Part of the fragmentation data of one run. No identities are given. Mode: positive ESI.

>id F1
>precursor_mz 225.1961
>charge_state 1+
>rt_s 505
225.196/999;
165.091/13;
143.118/72;
100.112/400;
83.086/54
END

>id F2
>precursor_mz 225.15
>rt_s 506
225.149/398;
165.091/35;
143.118/182;
100.112/999;
83.086/129
END

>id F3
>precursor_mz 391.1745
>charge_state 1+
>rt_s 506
391.174/999;
373.205/94;
373.163/93;
359.149/107;
345.206/57;
331.154/116;
327.160/58;
313.180/67;
313.143/109;
299.164/76;
299.127/79;
285.148/77;
271.133/106;
267.138/93;
253.123/67;
243.138/67;
239.144/58;
239.107/55;
229.122/65;
225.128/62;
211.113/56;
197.133/68;
185.096/53;
183.117/54;
173.097/58;
171.117/53;
167.034/77;
149.023/981
END

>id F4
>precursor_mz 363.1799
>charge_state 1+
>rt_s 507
363.180/999;
345.170/341;
331.154/330;
327.159/142;
317.174/252;
313.144/160;
303.159/255;
299.164/203;
289.142/154;
285.148/359;
285.112/141;
271.167/179;
271.132/200;
267.137/194;
257.154/258;
243.138/229;
243.102/144;
239.143/147;
229.122/167;
225.128/240;
211.112/162;
197.133/202;
187.111/174;
183.117/143;
173.096/159;
171.117/136;
157.101/160;
133.101/141
END

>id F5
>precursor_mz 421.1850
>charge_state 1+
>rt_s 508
421.186/999;
403.214/90;
389.156/134;
371.186/71;
371.151/67;
361.167/59;
343.192/69;
343.155/72;
329.176/59;
329.140/88;
325.144/89;
311.164/58;
311.128/83;
301.143/60;
297.185/67;
283.134/103;
255.139/86;
241.124/71;
223.113/73;
211.112/58;
201.092/59;
195.118/61;
185.097/67;
173.097/70;
159.118/62;
157.102/69;
107.086/61;
105.070/64
END

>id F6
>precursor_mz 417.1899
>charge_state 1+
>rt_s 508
417.189/999;
399.216/90;
399.176/39;
385.166/127;
381.168/40;
373.202/41;
371.183/75;
367.154/40;
357.170/87;
339.160/66;
325.144/42;
293.152/37;
279.137/75;
225.128/43;
209.133/43;
197.133/39;
195.117/77;
183.117/71;
173.097/38;
159.117/73;
157.102/43;
123.080/40;
119.085/65;
109.065/83;
107.086/69;
105.070/76;
95.086/44;
81.070/41
END

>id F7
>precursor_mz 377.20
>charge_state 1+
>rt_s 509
377.196/999;
359.186/555;
345.171/409;
345.132/307;
331.190/250;
327.160/304;
317.175/402;
317.137/421;
313.180/266;
299.164/453;
299.127/326;
285.148/376;
281.153/392;
271.169/247;
271.133/344;
257.154/291;
257.119/307;
253.158/248;
253.122/297;
243.138/332;
239.143/309;
239.106/251;
215.107/366;
211.148/262;
211.112/273;
173.097/251;
171.117/315;
157.101/331
END

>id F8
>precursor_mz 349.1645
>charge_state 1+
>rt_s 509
349.163/999;
331.191/323;
331.153/215;
317.137/230;
313.179/169;
303.194/141;
303.158/160;
299.127/142;
289.143/171;
285.185/205;
285.148/161;
271.167/220;
271.133/249;
257.116/149;
243.138/222;
229.122/244;
225.128/183;
215.107/194;
211.112/187;
197.133/142;
187.112/154;
183.117/201;
173.096/163;
171.117/183;
169.101/184;
145.101/155;
121.101/144;
119.086/152
END

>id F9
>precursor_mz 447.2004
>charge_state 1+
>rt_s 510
429.187/316;
415.175/999;
397.163/337;
387.179/567;
369.170/656;
351.195/313;
351.157/311;
341.175/315;
337.179/279;
337.144/491;
327.159/345;
323.166/315;
309.184/494;
309.148/645;
295.167/288;
295.133/328;
211.112/290;
187.112/667;
173.096/290;
167.071/275;
163.076/281;
159.117/571;
157.102/268;
145.102/302;
135.081/311;
105.070/269;
93.070/300;
83.049/275
END

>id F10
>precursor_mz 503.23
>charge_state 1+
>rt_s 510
503.226/999;
467.205/89;
447.346/93;
311.162/70;
305.152/65;
241.121/66;
215.107/71;
199.113/66;
187.111/65;
177.091/68;
175.112/82;
175.075/74;
167.070/102;
161.096/98;
157.101/82;
153.055/60;
147.080/77;
145.101/80;
143.085/65;
135.081/166;
133.100/68;
123.081/62;
121.102/70;
119.086/183;
107.085/107;
105.070/99;
95.049/72;
93.070/92
END

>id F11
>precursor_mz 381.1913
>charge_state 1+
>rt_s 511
363.180/620;
349.165/754;
331.153/619;
321.168/523;
307.154/496;
303.159/999;
289.143/571;
285.147/700;
275.127/458;
271.132/933;
261.149/484;
257.155/491;
247.133/563;
243.138/842;
243.101/581;
229.123/564;
229.086/487;
225.128/568;
215.107/723;
211.112/471;
201.128/450;
201.091/560;
187.112/693;
173.096/476;
157.101/623;
133.101/476;
109.065/450;
95.086/547
END

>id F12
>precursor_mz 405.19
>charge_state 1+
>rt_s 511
405.190/999;
387.218/95;
387.177/185;
373.165/148;
359.186/90;
355.154/81;
345.170/143;
327.159/129;
313.143/98;
309.147/75;
299.164/95;
285.148/100;
281.153/122;
267.138/104;
253.122/99;
243.138/76;
239.106/81;
225.128/84;
211.112/81;
199.112/93;
197.133/80;
185.133/81;
173.096/86;
171.117/105;
159.117/88;
133.101/78;
119.086/79;
107.085/75
END

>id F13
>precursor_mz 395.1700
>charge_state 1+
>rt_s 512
395.170/999;
377.198/150;
363.140/220;
359.185/151;
345.171/146;
335.149/156;
317.175/185;
317.138/188;
303.158/157;
303.122/228;
299.164/237;
285.145/215;
285.114/220;
275.127/200;
261.112/164;
257.153/177;
257.117/285;
243.138/201;
243.100/217;
239.143/167;
229.122/171;
215.107/248;
211.112/166;
203.107/145;
173.096/149;
159.117/146;
123.080/168;
119.086/151
END

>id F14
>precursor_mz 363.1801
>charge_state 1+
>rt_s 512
363.179/999;
345.170/354;
331.154/350;
327.158/228;
317.176/311;
313.143/228;
303.158/292;
303.122/168;
299.164/223;
285.148/462;
271.133/210;
267.138/215;
257.154/293;
243.137/258;
239.143/210;
229.122/251;
225.128/224;
215.107/181;
211.148/167;
211.112/167;
197.133/178;
187.112/164;
183.117/190;
171.117/176;
159.117/185;
157.101/193;
121.101/165;
107.085/164
END

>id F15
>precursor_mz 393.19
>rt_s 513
393.191/999;
375.180/213;
361.165/301;
357.169/196;
343.154/298;
333.170/229;
329.139/197;
315.158/440;
301.143/345;
297.149/244;
287.164/175;
283.133/290;
273.149/231;
269.117/182;
259.133/179;
255.138/334;
241.123/215;
237.127/203;
227.143/175;
217.123/200;
199.112/203;
195.117/201;
185.132/191;
183.117/182;
171.117/192;
157.102/218;
145.101/196;
113.060/182
END

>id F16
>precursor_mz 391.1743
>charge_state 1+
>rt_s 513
391.173/673;
373.204/95;
373.163/60;
359.149/122;
341.176/59;
331.153/96;
327.158/56;
317.138/55;
313.179/76;
313.143/63;
299.127/74;
295.132/54;
285.148/66;
271.169/54;
271.133/71;
267.137/67;
257.118/55;
253.122/58;
239.107/81;
225.128/62;
211.112/72;
187.112/50;
183.117/63;
167.034/80;
159.081/53;
157.101/54;
149.023/999;
119.086/69
END

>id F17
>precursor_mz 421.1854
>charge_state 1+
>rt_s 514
421.187/999;
403.219/106;
389.157/148;
371.150/62;
361.166/74;
357.208/68;
343.193/96;
343.158/110;
325.182/72;
325.145/61;
311.129/75;
301.144/86;
297.150/62;
283.171/75;
283.134/130;
269.155/75;
269.119/67;
265.123/81;
255.139/83;
223.113/71;
203.107/86;
189.092/61;
171.118/89;
161.097/73;
159.117/69;
157.102/70;
119.086/62;
109.065/65
END

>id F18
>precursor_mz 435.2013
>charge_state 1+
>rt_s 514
417.186/469;
403.175/999;
375.182/442;
371.185/545;
357.168/919;
343.155/704;
333.172/433;
325.143/723;
315.159/503;
311.164/630;
297.148/815;
283.133/578;
279.137/461;
269.153/549;
269.119/476;
255.139/578;
241.122/524;
237.128/486;
227.143/526;
227.108/453;
223.112/514;
209.133/445;
189.091/438;
173.096/520;
171.116/512;
157.102/464;
145.101/537;
119.086/537
END

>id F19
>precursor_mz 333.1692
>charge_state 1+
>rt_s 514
333.169/999;
315.195/362;
315.158/439;
301.144/327;
301.108/156;
287.199/194;
287.164/279;
273.149/412;
273.112/265;
269.154/228;
255.138/322;
245.117/156;
241.123/229;
227.142/307;
227.107/253;
213.128/253;
199.148/155;
199.112/260;
187.112/205;
185.133/255;
185.097/190;
183.117/160;
171.118/254;
159.116/262;
157.101/304;
145.101/203;
133.101/165;
107.086/191
END

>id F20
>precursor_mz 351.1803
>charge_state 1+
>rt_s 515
351.180/675;
333.169/589;
319.154/609;
305.174/405;
301.144/325;
291.159/359;
287.164/345;
273.148/662;
259.132/480;
259.096/305;
255.138/393;
245.154/537;
241.122/307;
235.133/999;
231.137/368;
231.103/365;
227.144/420;
217.123/348;
213.128/482;
199.112/386;
185.133/321;
185.096/320;
173.096/291;
171.116/391;
157.101/281;
145.102/420;
133.101/289;
109.065/292
END

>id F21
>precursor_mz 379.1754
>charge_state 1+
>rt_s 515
379.173/999;
361.203/281;
347.150/416;
333.169/218;
329.175/211;
329.138/330;
319.154/421;
301.180/267;
301.143/533;
287.127/342;
283.132/211;
273.148/244;
269.154/188;
269.118/246;
259.133/303;
255.138/269;
245.118/199;
241.122/325;
227.144/207;
227.107/226;
217.122/253;
213.127/227;
203.106/206;
201.127/185;
199.112/246;
185.133/236;
171.117/298;
157.101/291
END

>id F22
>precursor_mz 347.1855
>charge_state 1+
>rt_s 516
347.186/999;
329.175/288;
315.159/110;
315.122/101;
311.162/141;
301.179/239;
287.164/148;
287.128/106;
283.169/154;
269.154/213;
269.117/94;
255.138/132;
247.133/205;
241.123/133;
229.122/263;
227.143/125;
227.107/170;
205.122/144;
201.127/205;
199.112/125;
187.111/118;
185.132/125;
183.117/106;
171.117/110;
159.117/437;
157.101/98;
145.101/150;
121.101/148
END

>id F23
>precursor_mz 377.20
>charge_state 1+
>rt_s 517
377.196/999;
359.186/606;
345.170/370;
345.132/266;
331.191/318;
331.153/228;
327.160/336;
317.138/349;
313.178/227;
299.164/561;
299.128/217;
285.147/311;
281.153/236;
271.169/335;
257.153/217;
257.118/258;
239.143/241;
239.107/222;
229.122/279;
211.148/215;
211.112/261;
199.112/243;
197.133/238;
183.117/243;
161.096/219;
159.117/232;
157.102/277;
133.101/217
END

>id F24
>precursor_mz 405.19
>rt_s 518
405.189/999;
387.178/147;
373.164/182;
345.170/90;
341.175/94;
327.158/129;
313.143/105;
299.164/93;
299.127/93;
295.132/96;
285.148/129;
281.154/90;
267.137/93;
262.253/162;
253.122/104;
239.144/87;
207.117/91;
189.091/87;
183.117/100;
171.117/97;
157.102/94;
145.101/87;
143.086/90;
119.086/138;
107.086/107;
95.085/86;
94.065/90;
93.070/100
END

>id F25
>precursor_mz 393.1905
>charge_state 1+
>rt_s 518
393.190/999;
375.179/255;
361.164/223;
343.154/268;
333.169/254;
329.174/182;
315.158/417;
301.144/360;
297.148/250;
287.164/225;
287.128/187;
283.133/187;
273.148/359;
269.154/177;
255.138/398;
245.153/213;
241.122/223;
231.138/197;
227.142/248;
227.108/208;
213.127/264;
213.092/185;
211.112/184;
199.112/234;
187.112/175;
185.132/178;
171.117/198;
109.065/190
END

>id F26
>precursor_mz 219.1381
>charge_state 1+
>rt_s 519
219.138/571;
191.107/82;
177.091/999;
164.083/244;
163.075/158;
159.117/32;
159.081/45;
149.096/55;
149.060/46;
135.081/38;
135.044/39;
131.085/31;
121.065/51
END

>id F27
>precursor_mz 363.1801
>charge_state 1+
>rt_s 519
363.179/999;
345.170/383;
331.154/302;
327.158/203;
317.175/214;
313.143/225;
303.159/295;
303.122/152;
299.164/252;
285.149/414;
271.169/150;
271.133/188;
267.138/190;
257.154/271;
257.118/196;
243.139/195;
239.144/162;
229.123/174;
225.128/218;
211.112/220;
201.127/172;
197.132/198;
187.112/192;
183.117/171;
173.096/150;
171.117/172;
157.102/160;
119.086/171
END

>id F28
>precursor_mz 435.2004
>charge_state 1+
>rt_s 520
417.190/493;
403.176/999;
389.194/320;
385.166/360;
357.170/599;
343.154/428;
339.159/482;
329.175/332;
325.143/456;
297.148/490;
283.168/203;
283.134/358;
279.137/200;
265.123/339;
241.122/459;
237.128/388;
227.107/340;
223.149/206;
223.112/219;
213.129/201;
197.132/202;
159.117/436;
145.101/360;
133.101/374;
119.086/330;
107.085/385;
93.070/413;
83.049/219
END

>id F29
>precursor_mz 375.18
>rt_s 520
375.179/999;
357.207/93;
357.170/166;
343.154/160;
339.158/73;
329.176/90;
325.142/95;
315.196/71;
315.158/136;
311.164/95;
299.164/76;
297.148/128;
283.133/109;
269.154/127;
255.138/108;
241.123/111;
237.128/76;
227.107/76;
213.127/81;
211.112/80;
209.133/88;
199.112/75;
195.117/78;
187.112/71;
183.117/82;
171.117/92;
145.101/83;
105.070/72
END

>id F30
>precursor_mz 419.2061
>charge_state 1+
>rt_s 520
419.209/999;
401.195/219;
387.181/250;
387.140/145;
369.167/115;
359.186/184;
359.148/162;
355.190/126;
341.175/250;
327.160/182;
323.165/170;
299.163/197;
295.168/143;
281.153/169;
281.118/198;
267.139/164;
253.122/153;
229.122/149;
225.128/157;
209.133/90;
203.107/92;
187.111/134;
183.117/147;
133.101/158;
121.101/143;
109.065/143;
95.086/164;
81.070/157
END

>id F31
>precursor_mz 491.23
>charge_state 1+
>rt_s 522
491.229/999;
459.204/152;
447.347/77;
413.195/61;
395.182/53;
367.152/55;
229.123/60;
225.127/56;
215.107/64;
195.117/52;
191.107/59;
187.112/53;
173.097/61;
171.118/65;
167.071/51;
165.091/48;
161.096/76;
147.080/49;
137.096/57;
133.065/58;
121.101/62;
109.065/136;
107.086/69;
105.070/70;
95.086/50;
95.049/49;
93.070/66;
91.054/50
END

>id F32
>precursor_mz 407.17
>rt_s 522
389.193/672;
375.178/781;
375.139/999;
357.166/692;
347.146/634;
343.114/648;
329.172/890;
329.134/758;
315.156/663;
315.118/578;
311.160/975;
297.146/886;
287.125/598;
283.167/735;
269.152/965;
269.115/877;
255.136/680;
241.121/824;
237.125/626;
227.142/775;
227.106/698;
225.126/635;
223.110/627;
211.111/687;
185.095/602;
157.100/663;
133.100/586;
107.085/710
END

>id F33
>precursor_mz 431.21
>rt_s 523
431.210/999;
399.184/62;
399.139/126;
395.186/68;
381.167/66;
371.189/66;
353.175/61;
339.195/62;
325.180/80;
229.086/64;
223.112/66;
213.128/64;
209.133/125;
199.112/62;
187.112/139;
185.097/62;
183.117/133;
169.101/64;
159.117/75;
149.096/117;
137.060/67;
131.086/65;
121.065/68;
119.085/120;
109.101/80;
107.086/186;
105.070/140;
93.070/62
END

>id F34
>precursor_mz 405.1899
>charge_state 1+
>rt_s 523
405.190/999;
387.219/97;
387.178/137;
373.165/117;
373.128/69;
359.186/84;
345.170/82;
341.175/83;
327.160/117;
313.143/122;
309.148/71;
299.163/96;
285.149/91;
267.137/93;
257.117/73;
253.123/67;
231.138/68;
229.122/86;
227.107/72;
225.127/71;
187.112/70;
185.133/69;
171.118/75;
157.101/74;
121.101/68;
119.085/74;
107.086/68;
105.070/88
END

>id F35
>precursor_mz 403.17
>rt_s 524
403.173/999;
385.202/69;
385.162/49;
371.187/32;
371.147/87;
367.190/58;
357.207/67;
343.192/31;
343.155/68;
339.194/62;
325.180/64;
325.143/50;
311.162/47;
297.184/56;
297.148/50;
283.169/54;
279.137/57;
237.127/55;
223.112/52;
211.111/53;
209.133/56;
195.117/57;
173.096/46;
161.096/31;
157.101/32;
121.101/33;
107.085/66;
105.070/57
END

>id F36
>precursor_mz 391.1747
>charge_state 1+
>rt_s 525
391.173/599;
373.201/56;
373.163/46;
359.148/77;
355.190/48;
341.175/51;
331.153/61;
327.195/53;
317.174/45;
313.180/74;
313.142/80;
299.163/58;
299.128/87;
295.169/50;
295.133/49;
285.148/54;
281.154/45;
271.132/70;
253.122/73;
243.137/49;
239.107/46;
225.127/74;
225.091/49;
197.096/48;
173.096/45;
167.034/99;
149.023/999;
145.101/49
END

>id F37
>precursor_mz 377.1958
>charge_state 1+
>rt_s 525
377.196/999;
359.186/531;
345.170/434;
345.132/268;
331.190/270;
327.158/368;
317.175/305;
317.138/423;
313.179/252;
313.143/237;
299.163/647;
285.148/283;
281.153/310;
271.169/274;
271.133/264;
267.138/239;
257.154/334;
257.117/281;
253.159/274;
239.143/306;
239.106/259;
229.123/227;
225.128/284;
215.107/232;
211.148/252;
211.112/298;
171.117/297;
147.117/226
END

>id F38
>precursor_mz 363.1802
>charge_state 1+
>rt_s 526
363.179/999;
345.206/208;
345.170/426;
331.154/360;
327.158/251;
317.175/287;
313.143/246;
303.159/377;
299.164/353;
285.148/451;
271.167/257;
271.133/282;
267.137/193;
257.153/343;
253.123/217;
243.138/362;
239.143/238;
229.123/249;
225.127/307;
215.107/232;
211.111/252;
201.127/212;
197.133/227;
187.112/213;
183.117/236;
173.133/234;
171.117/229;
119.086/191
END

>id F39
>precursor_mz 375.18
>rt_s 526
375.179/999;
357.206/108;
357.170/140;
343.154/135;
339.158/88;
329.173/142;
325.143/101;
315.159/185;
297.148/193;
283.169/132;
283.133/90;
269.153/174;
255.138/151;
241.122/103;
227.107/91;
223.148/91;
223.112/112;
213.127/97;
213.091/95;
209.132/120;
195.116/94;
171.117/124;
169.101/99;
161.096/90;
157.101/100;
145.101/99;
119.085/96;
105.070/102
END

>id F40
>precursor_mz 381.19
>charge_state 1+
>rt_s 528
381.190/999;
363.179/315;
349.164/464;
331.154/448;
303.158/550;
289.143/360;
289.107/265;
285.149/368;
275.165/264;
271.133/425;
261.149/292;
257.153/314;
257.117/298;
243.139/322;
243.102/288;
229.123/383;
225.128/259;
215.107/435;
201.127/279;
201.091/310;
189.091/284;
187.112/270;
185.133/256;
183.117/268;
173.133/283;
173.096/380;
161.097/256;
109.065/365
END

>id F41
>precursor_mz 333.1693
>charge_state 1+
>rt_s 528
333.169/999;
315.196/344;
315.158/299;
301.143/285;
297.184/176;
287.200/197;
287.164/230;
273.148/369;
273.113/174;
259.133/180;
255.138/312;
241.122/258;
231.138/222;
227.144/284;
227.107/174;
213.127/380;
209.133/259;
199.111/241;
195.117/173;
185.132/170;
183.117/166;
173.132/195;
171.117/261;
159.117/227;
157.101/196;
145.101/247;
121.101/179;
95.086/183
END

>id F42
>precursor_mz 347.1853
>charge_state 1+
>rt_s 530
347.185/999;
329.175/432;
315.159/298;
315.121/169;
311.247/155;
301.179/553;
287.164/219;
287.128/254;
283.169/336;
273.185/180;
269.153/284;
269.118/149;
255.175/164;
255.139/161;
243.138/135;
241.160/214;
241.123/154;
227.107/193;
223.148/180;
213.128/196;
199.112/146;
195.117/144;
185.132/169;
171.117/163;
169.102/146;
159.117/165;
135.080/141;
95.086/138
END

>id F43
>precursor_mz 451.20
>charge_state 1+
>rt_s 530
451.197/999;
447.348/105;
419.170/110;
401.200/47;
373.203/42;
341.138/88;
331.190/47;
327.160/84;
313.178/41;
313.144/99;
299.128/48;
295.133/49;
285.144/64;
281.117/48;
255.139/82;
225.128/83;
215.107/71;
209.133/41;
199.112/42;
189.092/44;
187.112/93;
183.117/45;
169.101/49;
157.102/47;
145.101/83;
119.085/84;
107.086/43;
95.049/41
END

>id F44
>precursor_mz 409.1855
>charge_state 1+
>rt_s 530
409.190/999;
377.157/235;
373.162/133;
331.191/183;
331.154/207;
317.140/291;
313.143/157;
299.164/162;
299.127/237;
271.133/202;
267.138/128;
257.117/228;
243.137/158;
239.107/139;
229.122/193;
225.128/152;
217.123/129;
215.107/150;
203.107/161;
201.090/132;
187.112/146;
173.097/147;
171.117/128;
133.101/137;
119.086/142;
107.085/134;
95.086/130;
93.070/141
END

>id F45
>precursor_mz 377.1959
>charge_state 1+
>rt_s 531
377.197/999;
359.185/428;
345.170/363;
345.131/229;
341.175/227;
331.190/272;
327.159/352;
317.175/393;
303.897/285;
299.164/449;
299.128/235;
285.147/262;
281.153/260;
271.169/256;
271.133/203;
257.154/270;
257.117/245;
243.138/225;
239.143/309;
222.981/211;
211.112/310;
203.107/216;
197.133/283;
187.112/238;
157.102/241;
145.101/205;
133.101/213;
119.086/203
END

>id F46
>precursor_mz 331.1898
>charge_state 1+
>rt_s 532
331.190/999;
313.179/425;
313.143/199;
295.169/146;
285.185/481;
285.149/214;
271.170/247;
271.133/306;
267.174/186;
257.153/282;
253.160/215;
253.121/148;
243.138/163;
239.107/165;
229.123/220;
225.164/243;
225.128/184;
213.128/172;
211.148/184;
211.112/335;
201.128/169;
197.132/263;
187.112/200;
185.133/139;
183.117/232;
171.117/195;
169.102/162;
157.101/162
END

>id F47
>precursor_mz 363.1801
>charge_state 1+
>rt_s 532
363.179/999;
345.207/156;
345.170/290;
331.154/407;
327.158/172;
317.175/205;
313.142/191;
303.159/212;
303.122/165;
299.164/170;
299.129/161;
285.148/376;
271.169/174;
271.133/253;
267.138/175;
257.155/289;
243.138/318;
229.122/212;
225.128/214;
215.143/175;
215.107/167;
211.112/238;
199.112/174;
197.133/201;
183.117/167;
173.096/182;
171.117/154;
157.102/181
END

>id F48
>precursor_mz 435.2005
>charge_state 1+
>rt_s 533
417.187/735;
403.175/999;
403.131/404;
375.181/644;
375.142/649;
357.171/708;
343.155/678;
343.118/398;
339.160/668;
325.179/523;
325.143/840;
315.161/641;
311.128/392;
297.148/926;
283.131/694;
269.154/707;
255.138/638;
241.122/408;
229.122/670;
227.143/738;
209.134/399;
187.112/398;
165.092/572;
133.101/386;
119.085/666;
109.065/700;
83.049/629;
81.070/382
END

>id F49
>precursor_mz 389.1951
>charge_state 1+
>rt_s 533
389.195/999;
371.184/145;
357.171/207;
357.132/78;
353.176/91;
343.191/131;
339.159/85;
329.176/160;
329.141/71;
325.178/72;
311.163/120;
301.142/52;
297.181/65;
297.147/91;
283.169/107;
283.133/94;
279.139/86;
269.154/86;
269.117/93;
255.137/104;
241.122/87;
209.133/87;
187.112/83;
185.133/84;
183.116/51;
173.097/53;
157.101/100;
95.086/92
END

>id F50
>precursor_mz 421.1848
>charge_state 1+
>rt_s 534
421.182/999;
403.173/95;
389.155/122;
385.201/54;
371.185/63;
361.161/59;
343.191/72;
343.153/56;
329.137/80;
325.179/60;
311.163/74;
311.125/77;
301.143/65;
297.183/61;
297.148/72;
283.167/69;
283.132/121;
269.116/62;
243.136/58;
241.122/83;
237.126/74;
223.112/75;
209.132/56;
187.110/57;
173.096/74;
171.117/59;
157.101/61;
119.086/77
END

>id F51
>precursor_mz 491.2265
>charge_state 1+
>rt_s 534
491.230/999;
459.203/179;
431.161/58;
307.170/78;
295.133/56;
293.153/59;
223.113/57;
215.108/59;
177.091/71;
173.096/72;
169.101/61;
157.101/86;
149.096/65;
147.117/59;
137.096/55;
135.080/74;
133.101/67;
131.086/67;
123.080/59;
121.101/96;
119.086/92;
109.065/77;
107.086/193;
105.070/60;
99.044/56;
95.086/60;
93.070/77;
81.070/63
END

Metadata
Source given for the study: environmental samples
Mass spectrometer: Q Exactive
Preparation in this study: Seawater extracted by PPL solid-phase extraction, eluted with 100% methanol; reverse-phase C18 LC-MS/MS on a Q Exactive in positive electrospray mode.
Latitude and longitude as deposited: 34.85 N, 121.40 W
Method: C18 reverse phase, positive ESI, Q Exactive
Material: seawater dissolved organic matter
Extract: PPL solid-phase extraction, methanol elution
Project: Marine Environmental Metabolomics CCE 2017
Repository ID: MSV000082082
